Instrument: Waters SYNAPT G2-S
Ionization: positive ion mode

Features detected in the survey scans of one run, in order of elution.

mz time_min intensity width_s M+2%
363.365 22.77 5.1e2 15 -
266.114 22.77 3.6e2 12 -
533.339 22.77 3.2e2 13 -
373.117 22.77 3.1e2 17 -
474.458 22.79 6.0e2 29 -
482.397 22.79 2.9e2 14 -
488.503 22.81 5.3e2 62 -
310.195 22.81 3.2e2 12 -
591.378 22.81 2.9e2 17 -
294.169 22.83 5.5e2 26 -
170.128 22.83 4.4e2 11 -
407.184 22.83 4.2e2 16 -
489.311 22.83 4.0e2 31 -
709.118 22.83 3.3e2 18 -
632.104 22.83 3.1e2 16 -
297.140 22.84 3.5e2 21 -
531.523 22.84 3.2e2 26 -
258.274 22.87 5.1e2 10 -
372.089 22.87 3.4e2 15 -
403.407 22.89 3.2e2 22 -
530.516 22.91 5.0e2 11 -
361.083 22.91 4.3e2 12 -
348.321 22.91 4.1e2 16 -
414.162 22.91 3.0e2 31 -
457.155 22.92 3.6e2 18 -
306.302 22.94 4.4e2 8 -
725.220 22.94 3.9e2 8 -
408.356 22.94 3.6e2 48 -
751.221 22.96 3.7e2 7 -
783.131 22.96 3.6e2 7 -
470.128 22.96 3.2e2 28 -
373.179 22.96 2.8e2 37 -
407.329 22.97 3.8e2 25 -
282.044 22.97 3.7e2 10 -
221.082 22.99 3.7e2 61 -
763.214 23.03 5.8e2 16 -
409.176 23.03 3.6e2 31 -
468.382 23.03 2.9e2 63 -
332.351 23.03 2.9e2 11 -
591.377 23.06 3.7e2 31 -
210.989 23.08 4.1e2 8 -
403.409 23.08 3.1e2 14 -
633.102 23.09 3.4e2 19 -
303.063 23.11 4.3e2 6 -
663.444 23.11 3.0e2 34 -
393.244 23.16 5.3e2 13 -
280.112 23.17 4.1e2 10 -
637.295 23.23 4.4e2 17 -
178.131 23.23 3.5e2 33 -
445.284 23.23 3.2e2 9 -
526.423 23.24 3.4e2 21 -
403.091 23.24 3.1e2 9 -
294.168 23.28 4.9e2 17 -
803.243 23.28 4.0e2 7 -
261.076 23.28 3.0e2 12 -
139.122 23.29 3.5e2 19 -
782.145 23.31 4.9e2 15 -
266.996 23.31 4.1e2 25 -
403.104 23.31 3.5e2 6 -
664.452 23.31 3.1e2 32 -
253.223 23.35 4.9e2 15 -
316.081 23.35 2.9e2 15 -
144.100 23.36 4.0e2 50 -
401.261 23.36 4.0e2 23 -
357.063 23.38 5.2e2 15 -
659.470 23.38 3.1e2 16 -
838.224 23.38 3.0e2 31 -
321.127 23.41 3.2e2 15 -
679.427 23.41 3.1e2 27 -
522.588 23.43 5.3e2 37 -
429.234 23.43 3.1e2 6 -
242.277 23.43 3.1e2 11 -
277.115 23.43 3.0e2 9 -
415.148 23.44 3.4e2 9 -
416.030 23.46 4.3e2 27 -
261.128 23.48 4.0e2 18 -
342.011 23.48 3.9e2 12 -
199.178 23.48 3.2e2 27 -
353.126 23.48 3.1e2 10 -
420.235 23.49 4.4e2 57 -
408.357 23.49 3.8e2 32 -
282.047 23.49 3.7e2 30 -
277.100 23.49 3.5e2 11 -
374.372 23.49 3.4e2 15 -
446.134 23.49 3.2e2 27 -
709.115 23.49 3.1e2 16 -
387.122 23.51 5.2e2 14 -
294.168 23.51 4.1e2 12 -
266.115 23.51 4.0e2 39 -
303.064 23.51 3.3e2 21 -
544.164 23.51 3.3e2 33 -
666.575 23.53 3.6e2 7 -
275.090 23.53 3.6e2 22 -
329.103 23.53 3.2e2 15 -
529.509 23.53 3.1e2 40 -
417.029 23.53 2.9e2 37 -
635.406 23.53 2.9e2 8 -
335.333 23.55 4.2e2 6 -
313.157 23.55 4.1e2 20 -
430.084 23.55 3.9e2 54 -
337.229 23.55 3.7e2 11 -
385.286 23.55 3.7e2 10 -
500.476 23.56 3.8e2 21 -
523.593 23.56 3.7e2 17 -
344.110 23.56 3.5e2 23 -
361.064 23.56 3.1e2 11 -
404.091 23.58 3.9e2 36 -
453.204 23.58 3.5e2 22 -
415.147 23.60 3.8e2 55 -
332.183 23.60 3.7e2 13 -
372.087 23.61 4.1e2 18 -
663.445 23.61 3.3e2 36 -
229.048 23.61 3.2e2 18 -
373.117 23.61 3.0e2 18 -
803.235 23.63 4.3e2 11 -
389.090 23.63 3.9e2 58 -
332.351 23.63 3.6e2 13 -
132.100 23.63 3.4e2 43 -
836.238 23.65 5.8e2 10 -
614.180 23.68 5.2e2 7 -
407.179 23.68 4.3e2 9 -
547.353 23.68 3.5e2 64 -
503.327 23.68 3.4e2 25 -
600.459 23.68 2.9e2 22 -
424.195 23.69 5.5e2 21 -
332.302 23.69 4.9e2 19 -
361.068 23.69 3.7e2 32 -
375.210 23.71 4.8e2 23 -
429.235 23.71 3.3e2 5 -
403.407 23.71 3.0e2 43 -
379.132 23.71 2.9e2 14 -
430.154 23.73 4.1e2 27 -
623.296 23.73 2.9e2 24 -
209.170 23.75 4.2e2 12 -
172.092 23.75 4.1e2 32 -
332.058 23.75 3.2e2 7 -
346.130 23.76 4.8e2 10 -
294.168 23.76 4.6e2 9 -
348.321 23.76 4.3e2 58 -
457.154 23.76 4.1e2 26 -
387.126 23.76 4.0e2 10 -
519.132 23.76 4.0e2 13 -
152.068 23.76 3.6e2 76 -
725.223 23.76 3.1e2 14 -
403.091 23.78 4.0e2 17 -
632.104 23.78 2.9e2 60 -
332.109 23.80 3.1e2 16 -
387.089 23.80 3.1e2 10 -
489.312 23.81 3.7e2 35 -
365.105 23.81 3.5e2 20 -
335.136 23.81 3.4e2 6 -
618.340 23.81 2.9e2 14 -
275.091 23.83 4.2e2 8 -
310.198 23.83 3.2e2 33 -
333.053 23.83 3.1e2 10 -
210.989 23.85 3.5e2 9 -
332.054 23.85 3.1e2 12 -
374.373 23.85 2.9e2 18 -
318.075 23.87 3.0e2 11 -
209.168 23.88 4.4e2 12 -
409.178 23.88 3.6e2 33 -
282.050 23.88 3.5e2 6 -
354.280 23.88 3.2e2 14 -
351.151 23.88 3.1e2 20 -
430.435 23.88 3.0e2 61 -
689.196 23.90 3.8e2 16 -
393.243 23.90 3.7e2 24 -
533.337 23.90 3.6e2 59 -
577.363 23.92 4.4e2 13 -
230.137 23.92 3.7e2 26 -
266.115 23.92 3.6e2 14 -
133.085 23.92 3.5e2 13 -
504.100 23.92 3.3e2 10 -
544.164 23.92 3.2e2 8 -
570.583 23.95 4.8e2 11 -
372.088 23.95 3.5e2 56 -
445.285 23.95 3.3e2 37 -
294.169 23.96 4.6e2 67 -
261.072 23.96 3.8e2 17 -
710.195 23.96 3.2e2 17 -
344.108 23.98 3.5e2 17 -
351.110 24.00 4.5e2 18 -
751.225 24.00 4.0e2 23 -
135.079 24.00 3.4e2 20 -
446.130 24.01 5.0e2 11 -
214.250 24.01 3.9e2 61 -
689.148 24.01 3.3e2 15 -
199.178 24.01 3.2e2 43 -
321.126 24.03 4.2e2 10 -
183.189 24.03 4.0e2 9 -
345.091 24.03 3.3e2 13 -
261.076 24.05 4.2e2 7 -
615.395 24.05 3.6e2 66 -
614.474 24.05 3.4e2 19 -
144.925 24.05 3.3e2 64 -
230.136 24.07 4.7e2 14 -
803.234 24.07 4.6e2 43 -
418.240 24.07 4.0e2 20 -
503.326 24.07 3.2e2 16 -
346.342 24.08 3.4e2 42 -
502.494 24.08 3.3e2 7 -
332.929 24.08 3.1e2 12 -
400.979 24.08 2.9e2 46 -
539.154 24.10 3.8e2 44 -
361.126 24.10 3.2e2 11 -
352.210 24.12 4.3e2 20 -
266.115 24.12 4.3e2 9 -
304.080 24.12 4.3e2 5 -
637.296 24.12 3.6e2 10 -
224.088 24.13 3.6e2 48 -
165.111 24.13 3.3e2 41 -
417.028 24.13 2.9e2 54 -
571.591 24.15 4.9e2 47 -
402.214 24.15 3.6e2 16 -
278.095 24.15 3.5e2 15 -
266.998 24.15 3.3e2 12 -
275.092 24.15 3.2e2 24 -
261.129 24.15 3.2e2 17 -
528.509 24.17 5.1e2 7 -
391.203 24.17 3.6e2 18 -
373.066 24.17 2.9e2 13 -
336.147 24.19 5.3e2 33 -
417.163 24.19 3.9e2 5 -
430.435 24.19 3.4e2 14 -
129.100 24.19 3.2e2 36 -
522.595 24.21 4.6e2 12 -
261.074 24.21 3.9e2 25 -
763.215 24.23 5.4e2 18 -
614.167 24.23 3.4e2 7 -
639.265 24.27 4.7e2 8 -
210.049 24.27 4.1e2 10 -
321.126 24.27 3.3e2 39 -
407.176 24.27 3.2e2 10 -
375.208 24.28 3.5e2 17 -
570.448 24.28 3.1e2 37 -
489.048 24.28 3.1e2 8 -
304.083 24.28 3.1e2 5 -
659.476 24.28 3.1e2 16 -
618.341 24.30 4.0e2 14 -
403.105 24.30 3.4e2 33 -
710.193 24.30 3.0e2 5 -
253.223 24.32 3.4e2 7 -
242.282 24.32 3.0e2 9 -
429.086 24.33 4.5e2 11 -
689.182 24.33 3.7e2 12 -
341.017 24.35 5.4e2 7 -
346.342 24.35 3.4e2 34 -
542.559 24.37 5.1e2 38 -
185.060 24.37 3.1e2 64 -
172.093 24.39 4.5e2 16 -
416.031 24.39 3.7e2 27 -
663.446 24.39 3.5e2 17 -
352.211 24.39 3.4e2 8 -
266.995 24.40 3.2e2 10 -
523.594 24.42 3.6e2 14 -
533.338 24.44 3.4e2 14 -
710.197 24.45 3.3e2 25 -
577.362 24.45 3.1e2 18 -
664.453 24.48 3.9e2 16 -
351.111 24.48 3.2e2 25 -
195.183 24.50 3.1e2 9 -
824.761 24.50 2.9e2 12 -
468.384 24.53 3.4e2 22 -
478.220 24.55 4.1e2 80 -
282.049 24.57 3.9e2 9 -
333.062 24.57 3.4e2 10 -
526.422 24.59 3.2e2 32 -
591.378 24.59 3.1e2 6 -
373.114 24.59 3.0e2 18 -
422.470 24.60 4.7e2 7 -
361.066 24.60 4.2e2 28 -
570.449 24.60 3.3e2 28 -
242.281 24.60 3.1e2 17 -
287.088 24.62 4.9e2 27 -
688.201 24.62 4.2e2 8 -
639.270 24.62 3.2e2 28 -
305.044 24.64 3.4e2 11 -
418.242 24.64 3.2e2 11 -
419.118 24.65 4.4e2 12 -
635.405 24.65 3.1e2 24 -
547.351 24.67 3.4e2 6 -
781.127 24.69 4.4e2 10 -
803.234 24.69 4.3e2 35 -
305.151 24.71 3.0e2 27 -
542.563 24.71 2.9e2 17 -
342.013 24.72 3.1e2 16 -
615.170 24.72 2.8e2 19 -
430.434 24.75 4.0e2 10 -
332.355 24.75 2.9e2 8 -
721.499 24.75 2.8e2 26 -
706.134 24.77 3.8e2 9 -
658.502 24.77 3.3e2 13 -
420.234 24.80 4.0e2 19 -
376.098 24.80 3.7e2 12 -
332.304 24.82 3.6e2 8 -
403.102 24.82 3.1e2 5 -
409.177 24.89 3.2e2 13 -
